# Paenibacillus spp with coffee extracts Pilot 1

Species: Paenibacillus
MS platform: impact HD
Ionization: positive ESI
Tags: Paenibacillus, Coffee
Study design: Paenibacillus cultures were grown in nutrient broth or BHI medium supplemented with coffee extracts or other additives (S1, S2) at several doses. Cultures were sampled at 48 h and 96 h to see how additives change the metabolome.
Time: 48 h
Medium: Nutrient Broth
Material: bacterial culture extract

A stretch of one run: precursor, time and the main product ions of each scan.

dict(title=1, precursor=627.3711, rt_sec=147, peakList=[(70.031, 200), (86.065, 117), (127.061, 272), (129.077, 185), (147.053, 179), (155.059, 317), (169.112, 258), (171.055, 111), (183.129, 305), (197.110, 473), (199.089, 119), (211.127, 327), (217.101, 673), (227.089, 102), (229.138, 114), (240.119, 101), (244.114, 999), (245.116, 105), (268.116, 104), (292.190, 112), (294.170, 178), (300.180, 95), (310.201, 166), (312.181, 502), (313.184, 99), (318.155, 354), (369.184, 98), (383.258, 99), (393.243, 125), (411.254, 574), (412.257, 159), (470.256, 91), (528.300, 111), (624.337, 152), (625.338, 93), (627.371, 366)])

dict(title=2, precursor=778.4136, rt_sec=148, peakList=[(70.031, 37), (127.061, 141), (129.077, 29), (155.059, 269), (156.060, 33), (171.056, 35), (183.129, 51), (187.088, 138), (212.086, 36), (226.102, 31), (240.156, 25), (244.114, 98), (250.140, 46), (268.116, 97), (268.151, 29), (286.128, 24), (297.180, 26), (325.141, 98), (325.176, 68), (341.173, 44), (357.168, 239), (358.172, 46), (394.239, 114), (422.234, 124), (423.237, 34), (454.225, 822), (455.228, 210), (456.233, 47), (493.238, 31), (511.249, 375), (512.252, 110), (535.285, 43), (564.311, 24), (592.307, 102), (593.312, 36), (778.412, 999)])

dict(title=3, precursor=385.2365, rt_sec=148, peakList=[(70.032, 454), (72.047, 69), (84.013, 77), (84.050, 244), (86.029, 61), (86.065, 411), (102.025, 66), (110.044, 540), (112.059, 85), (115.059, 83), (120.054, 587), (121.057, 73), (127.061, 999), (128.064, 60), (129.077, 487), (136.051, 200), (143.094, 172), (155.059, 907), (156.056, 148), (169.112, 243), (171.055, 71), (173.071, 88), (173.108, 247), (175.097, 100), (177.081, 72), (178.114, 77), (183.129, 110), (201.104, 76), (207.096, 63), (215.122, 295), (223.138, 122), (226.102, 65), (226.139, 65), (229.138, 64), (272.147, 66), (286.163, 86)])

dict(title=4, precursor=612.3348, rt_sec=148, peakList=[(70.032, 292), (86.030, 122), (86.066, 210), (110.044, 148), (120.054, 203), (127.061, 336), (129.077, 486), (136.051, 236), (143.058, 206), (143.094, 179), (155.059, 665), (156.057, 129), (169.113, 474), (171.055, 643), (183.129, 281), (189.069, 112), (197.110, 341), (201.105, 130), (226.102, 152), (226.139, 134), (235.093, 119), (244.114, 238), (254.136, 172), (268.117, 267), (270.095, 345), (272.147, 617), (304.122, 148), (329.173, 185), (339.193, 476), (353.209, 110), (367.189, 342), (442.224, 999), (443.228, 314), (458.214, 351), (525.269, 162), (610.337, 113)])

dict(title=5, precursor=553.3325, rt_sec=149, peakList=[(70.032, 69), (86.065, 22), (130.025, 46), (147.053, 235), (155.059, 21), (169.112, 46), (183.129, 180), (184.132, 23), (197.109, 34), (211.127, 259), (212.129, 37), (227.086, 67), (244.114, 999), (245.117, 142), (292.190, 25), (310.201, 38), (343.188, 29), (553.332, 77)])

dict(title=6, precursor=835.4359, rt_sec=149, peakList=[(127.061, 76), (155.059, 121), (183.130, 27), (212.085, 24), (226.102, 18), (244.114, 93), (250.140, 23), (268.116, 60), (268.151, 17), (283.127, 19), (325.140, 44), (325.176, 37), (339.157, 20), (380.185, 31), (394.238, 66), (414.192, 134), (415.194, 28), (422.234, 71), (423.238, 16), (454.225, 34), (456.240, 28), (493.238, 40), (511.248, 509), (512.252, 128), (513.253, 21), (535.284, 31), (550.261, 33), (553.296, 112), (554.300, 32), (568.271, 239), (569.274, 67), (592.308, 67), (593.312, 23), (610.319, 32), (760.401, 37), (835.435, 999)])

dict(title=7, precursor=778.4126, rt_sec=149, peakList=[(70.032, 43), (127.061, 160), (129.077, 39), (155.059, 289), (171.056, 41), (183.129, 53), (187.088, 167), (211.127, 29), (212.085, 42), (226.102, 48), (240.156, 28), (244.114, 137), (250.140, 55), (268.116, 97), (268.152, 29), (325.141, 107), (325.177, 65), (341.173, 116), (357.168, 267), (358.171, 49), (394.238, 116), (422.234, 131), (423.236, 35), (442.225, 29), (454.225, 848), (455.228, 206), (456.231, 44), (493.237, 33), (511.248, 397), (512.250, 118), (535.286, 46), (592.308, 110), (593.310, 40), (775.383, 32), (776.399, 30), (778.412, 999)])

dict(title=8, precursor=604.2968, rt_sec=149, peakList=[(70.032, 232), (86.065, 81), (116.043, 206), (127.061, 93), (129.077, 145), (136.051, 607), (147.053, 78), (155.059, 146), (169.112, 751), (170.115, 77), (171.055, 101), (183.129, 169), (197.110, 680), (198.112, 100), (201.105, 100), (211.126, 89), (227.086, 838), (228.089, 117), (229.101, 138), (233.113, 715), (234.115, 130), (244.114, 106), (245.098, 120), (261.109, 999), (262.112, 196), (326.161, 891), (327.164, 184), (342.172, 157), (360.183, 380), (361.186, 95), (441.229, 228), (442.233, 81), (461.234, 165), (489.230, 712), (490.234, 269), (604.297, 400)])

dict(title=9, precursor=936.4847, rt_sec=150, peakList=[(127.061, 46), (155.059, 90), (183.130, 46), (244.115, 168), (245.116, 29), (256.115, 36), (268.117, 57), (325.141, 43), (341.174, 32), (341.207, 36), (408.220, 34), (414.192, 133), (415.195, 27), (426.230, 39), (454.225, 77), (493.235, 48), (495.289, 37), (505.273, 55), (511.248, 992), (512.251, 218), (513.253, 49), (523.285, 81), (524.289, 33), (553.333, 75), (568.272, 444), (569.274, 135), (570.275, 29), (693.359, 67), (778.413, 119), (779.415, 56), (835.435, 31), (861.450, 32), (918.472, 28), (933.481, 77), (934.481, 75), (936.484, 999)])

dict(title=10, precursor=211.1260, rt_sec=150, peakList=[(70.032, 365), (86.065, 202), (98.031, 180), (111.999, 36), (113.044, 21), (114.064, 102), (126.053, 52), (127.061, 46), (137.046, 49), (138.103, 486), (139.107, 29), (153.043, 176), (154.051, 999), (155.057, 60), (155.132, 133), (166.101, 31), (183.129, 253), (194.098, 49), (211.127, 328)])

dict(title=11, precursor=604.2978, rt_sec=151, peakList=[(70.032, 263), (72.048, 99), (86.066, 121), (110.043, 95), (116.043, 216), (120.054, 98), (127.061, 114), (129.077, 211), (136.051, 646), (155.059, 186), (169.112, 801), (171.055, 150), (183.129, 137), (189.068, 89), (197.110, 786), (198.112, 108), (201.105, 133), (227.086, 864), (228.089, 123), (229.102, 182), (233.112, 779), (234.116, 157), (244.115, 138), (245.098, 140), (261.109, 999), (262.112, 201), (326.161, 905), (327.164, 213), (342.172, 175), (360.183, 388), (361.186, 102), (441.229, 269), (461.235, 174), (489.230, 747), (490.233, 271), (604.297, 391)])

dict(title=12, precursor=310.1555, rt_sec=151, peakList=[(70.032, 330), (84.049, 166), (86.066, 45), (101.078, 25), (104.024, 268), (110.044, 67), (112.058, 26), (115.059, 29), (116.044, 29), (120.054, 281), (121.058, 28), (129.077, 358), (130.061, 266), (136.051, 23), (147.089, 507), (148.092, 34), (175.098, 34), (181.077, 29), (183.129, 28), (209.111, 40), (217.116, 416), (218.120, 49), (226.138, 192), (227.123, 45), (244.150, 999), (245.113, 129), (245.153, 107), (300.159, 122), (301.161, 20)])

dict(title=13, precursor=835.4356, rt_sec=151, peakList=[(70.032, 163), (86.065, 127), (127.061, 243), (129.076, 164), (155.059, 409), (156.054, 91), (171.055, 119), (173.071, 214), (226.102, 182), (226.138, 105), (244.113, 710), (245.116, 89), (254.136, 107), (268.115, 140), (272.147, 124), (286.127, 155), (311.161, 89), (329.173, 113), (341.172, 260), (414.192, 160), (422.232, 92), (454.225, 110), (504.241, 139), (509.267, 170), (511.249, 480), (512.250, 164), (527.279, 180), (553.297, 131), (566.291, 163), (568.271, 241), (584.301, 273), (662.822, 149), (663.324, 126), (832.409, 224), (833.412, 232), (835.435, 999)])

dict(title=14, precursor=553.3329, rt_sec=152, peakList=[(70.032, 96), (86.065, 39), (120.054, 24), (127.061, 21), (129.077, 32), (130.024, 54), (147.053, 263), (155.059, 36), (169.112, 56), (183.129, 200), (184.133, 25), (197.110, 39), (211.127, 277), (212.129, 41), (227.086, 76), (244.114, 999), (245.117, 145), (292.190, 25), (310.201, 37), (343.188, 29), (553.332, 70)])

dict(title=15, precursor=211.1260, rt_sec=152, peakList=[(70.031, 350), (86.065, 183), (98.030, 171), (110.035, 21), (111.999, 36), (114.064, 124), (125.045, 23), (126.052, 33), (127.060, 58), (137.047, 56), (138.103, 450), (139.107, 29), (153.043, 175), (154.051, 999), (155.056, 72), (155.131, 166), (166.101, 31), (183.129, 249), (194.097, 39), (211.126, 302)])

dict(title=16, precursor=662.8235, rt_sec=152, peakList=[(86.066, 139), (110.043, 343), (116.043, 244), (127.061, 85), (129.077, 190), (140.047, 105), (155.059, 166), (156.055, 112), (168.044, 87), (185.072, 130), (197.109, 97), (203.085, 799), (204.088, 83), (217.065, 94), (231.081, 461), (235.103, 190), (244.114, 149), (245.061, 269), (253.115, 270), (326.162, 95), (346.115, 332), (358.154, 85), (475.163, 215), (485.268, 79), (494.269, 91), (494.300, 78), (547.775, 110), (591.292, 92), (605.292, 249), (605.791, 155), (606.293, 82), (609.335, 85), (614.297, 104), (622.331, 82), (660.341, 108), (662.822, 999)])

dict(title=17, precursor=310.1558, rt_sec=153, peakList=[(70.031, 370), (84.013, 30), (84.049, 232), (86.065, 87), (103.025, 28), (104.024, 275), (110.043, 136), (112.060, 35), (115.059, 46), (116.043, 24), (120.054, 384), (121.058, 27), (129.077, 476), (130.061, 302), (131.065, 24), (136.051, 60), (147.089, 510), (148.093, 47), (153.080, 32), (156.055, 41), (158.072, 28), (175.097, 37), (181.077, 35), (183.127, 29), (209.112, 47), (211.126, 30), (217.116, 407), (218.119, 68), (226.138, 184), (227.122, 43), (244.150, 999), (245.112, 121), (245.153, 117), (300.159, 95), (301.160, 30), (308.091, 46)])

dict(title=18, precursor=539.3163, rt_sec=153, peakList=[(70.032, 337), (84.049, 151), (86.065, 303), (110.043, 210), (120.054, 258), (127.061, 483), (129.077, 509), (136.051, 226), (141.078, 69), (143.058, 77), (143.094, 103), (147.090, 82), (155.059, 999), (156.058, 146), (169.076, 77), (169.112, 318), (171.055, 148), (175.092, 88), (181.078, 95), (183.129, 659), (184.133, 70), (189.068, 71), (197.110, 235), (211.126, 226), (226.103, 90), (226.139, 276), (240.119, 84), (244.114, 98), (254.136, 306), (255.137, 74), (268.152, 151), (272.146, 323), (273.150, 76), (302.138, 254), (329.171, 341), (539.315, 225)])

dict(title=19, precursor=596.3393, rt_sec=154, peakList=[(70.032, 74), (86.065, 32), (127.061, 428), (128.064, 34), (155.059, 999), (156.062, 101), (169.112, 221), (175.087, 67), (183.129, 97), (197.110, 171), (209.111, 35), (212.085, 60), (226.139, 169), (240.155, 73), (250.140, 115), (254.135, 305), (255.138, 52), (268.152, 90), (272.147, 474), (273.150, 85), (297.180, 47), (311.161, 33), (322.202, 35), (325.177, 130), (326.180, 31), (329.172, 413), (330.174, 87), (379.226, 39), (394.238, 35), (422.233, 36), (493.309, 93), (494.313, 33), (521.305, 122), (522.308, 47), (539.317, 38), (596.339, 371)])

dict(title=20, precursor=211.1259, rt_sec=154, peakList=[(70.032, 524), (72.011, 88), (86.066, 132), (98.030, 184), (110.033, 42), (112.000, 40), (114.064, 303), (125.045, 28), (126.053, 49), (127.060, 61), (137.046, 50), (138.103, 670), (139.107, 36), (153.044, 151), (154.051, 999), (155.055, 56), (155.131, 134), (166.101, 114), (183.129, 283), (194.099, 82), (195.073, 41), (211.126, 485)])

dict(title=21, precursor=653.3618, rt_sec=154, peakList=[(70.032, 370), (86.065, 172), (120.054, 174), (127.061, 424), (129.077, 354), (136.052, 112), (155.059, 994), (156.058, 118), (169.112, 407), (171.056, 171), (175.090, 105), (183.129, 941), (197.110, 430), (198.108, 123), (211.126, 286), (212.085, 747), (226.102, 459), (226.138, 318), (244.114, 170), (254.136, 511), (268.152, 150), (269.111, 224), (272.147, 999), (273.150, 164), (297.180, 533), (298.182, 104), (325.177, 155), (329.171, 894), (330.175, 177), (345.168, 665), (354.205, 370), (382.201, 302), (539.315, 280), (578.328, 252), (579.332, 104), (653.362, 419)])

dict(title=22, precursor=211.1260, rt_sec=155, peakList=[(70.032, 912), (71.035, 40), (72.011, 194), (86.065, 124), (95.044, 23), (96.050, 35), (98.030, 234), (110.033, 89), (111.998, 24), (114.064, 595), (115.068, 24), (125.045, 38), (126.052, 22), (127.060, 80), (137.046, 57), (138.103, 965), (139.106, 39), (151.040, 24), (152.046, 22), (153.043, 179), (154.051, 999), (155.055, 67), (155.131, 157), (156.116, 25), (166.101, 148), (167.133, 23), (183.129, 392), (185.051, 23), (194.098, 103), (195.073, 47), (209.113, 27), (211.126, 921)])

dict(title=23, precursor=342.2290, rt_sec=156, peakList=[(69.037, 25), (70.032, 606), (71.035, 31), (84.050, 50), (86.065, 729), (87.069, 38), (110.043, 74), (114.064, 22), (120.054, 71), (127.061, 23), (129.077, 85), (132.076, 43), (142.098, 22), (183.129, 743), (184.132, 59), (187.124, 78), (199.162, 120), (211.126, 96), (229.138, 999), (230.141, 98), (231.152, 38), (245.170, 60)])

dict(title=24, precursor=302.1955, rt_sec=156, peakList=[(70.032, 33), (84.049, 70), (86.065, 999), (87.069, 53), (103.025, 20), (110.044, 69), (112.059, 26), (120.053, 106), (129.076, 61), (130.039, 23), (132.077, 113), (143.094, 824), (144.097, 65), (171.092, 35), (175.098, 20)])

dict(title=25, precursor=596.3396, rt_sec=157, peakList=[(70.032, 95), (86.066, 58), (110.044, 31), (120.054, 47), (127.061, 464), (128.064, 39), (129.077, 63), (136.051, 33), (155.059, 999), (156.061, 99), (169.112, 227), (171.055, 33), (175.089, 63), (183.129, 112), (197.110, 167), (209.112, 32), (211.127, 42), (212.085, 61), (226.138, 161), (240.155, 63), (250.141, 107), (254.135, 259), (255.137, 55), (268.152, 80), (272.147, 410), (273.150, 71), (297.181, 44), (322.202, 33), (325.177, 114), (329.172, 331), (330.175, 67), (394.238, 29), (493.309, 73), (521.306, 90), (522.308, 34), (596.339, 283)])

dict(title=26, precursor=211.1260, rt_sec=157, peakList=[(70.032, 823), (71.034, 24), (72.011, 199), (86.065, 74), (96.052, 32), (98.031, 401), (110.032, 88), (114.064, 526), (125.045, 51), (126.052, 26), (127.061, 101), (137.046, 39), (138.103, 999), (139.106, 65), (153.043, 128), (154.051, 734), (155.055, 35), (155.131, 133), (165.116, 28), (166.101, 114), (167.133, 58), (183.129, 381), (184.132, 27), (194.098, 115), (209.110, 42), (211.126, 981)])

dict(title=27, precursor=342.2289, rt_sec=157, peakList=[(70.032, 700), (71.035, 33), (74.027, 22), (84.049, 55), (86.065, 591), (87.069, 31), (110.043, 79), (114.065, 25), (120.054, 63), (127.062, 22), (129.077, 72), (132.077, 65), (142.099, 32), (147.089, 23), (156.055, 21), (183.129, 999), (184.132, 77), (187.124, 86), (199.162, 52), (211.126, 87), (215.120, 21), (229.138, 749), (230.141, 79), (231.150, 21), (233.134, 25), (245.171, 75)])

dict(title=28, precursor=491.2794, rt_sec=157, peakList=[(70.032, 338), (72.048, 79), (86.029, 91), (86.066, 146), (102.026, 57), (110.043, 94), (120.054, 217), (129.077, 119), (136.051, 54), (143.057, 85), (155.059, 42), (156.054, 118), (166.065, 115), (169.112, 125), (171.055, 165), (177.082, 48), (181.077, 101), (183.129, 327), (184.132, 45), (185.144, 56), (187.088, 36), (197.110, 142), (201.105, 224), (209.074, 71), (211.126, 164), (217.117, 49), (229.101, 62), (263.125, 999), (264.128, 223), (279.121, 275), (279.157, 38), (280.124, 59), (288.143, 151), (295.154, 47), (336.145, 66), (392.211, 79)])

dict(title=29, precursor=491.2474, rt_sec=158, peakList=[(70.032, 335), (72.048, 84), (84.013, 30), (84.049, 29), (86.029, 59), (86.065, 106), (102.026, 65), (110.043, 83), (120.054, 171), (127.061, 32), (129.077, 87), (136.051, 56), (143.058, 57), (155.059, 42), (156.054, 95), (166.065, 115), (169.112, 71), (171.055, 98), (181.077, 80), (183.129, 194), (185.145, 30), (197.110, 73), (201.105, 207), (202.108, 29), (209.074, 65), (211.126, 104), (217.116, 39), (229.102, 59), (229.138, 28), (233.112, 30), (263.125, 999), (264.128, 210), (279.121, 132), (288.143, 86), (336.146, 32), (392.210, 37)])

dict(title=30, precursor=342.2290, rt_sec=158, peakList=[(70.032, 679), (71.035, 43), (72.047, 43), (84.013, 25), (84.049, 79), (86.065, 808), (87.068, 21), (110.043, 139), (114.065, 31), (120.054, 91), (129.077, 126), (132.077, 64), (142.098, 32), (156.054, 33), (169.113, 32), (170.040, 22), (175.097, 35), (183.129, 999), (184.132, 88), (185.144, 96), (187.124, 59), (197.110, 24), (199.162, 83), (211.126, 99), (215.120, 31), (229.138, 358), (230.142, 36), (231.152, 28), (233.132, 31), (245.170, 84)])
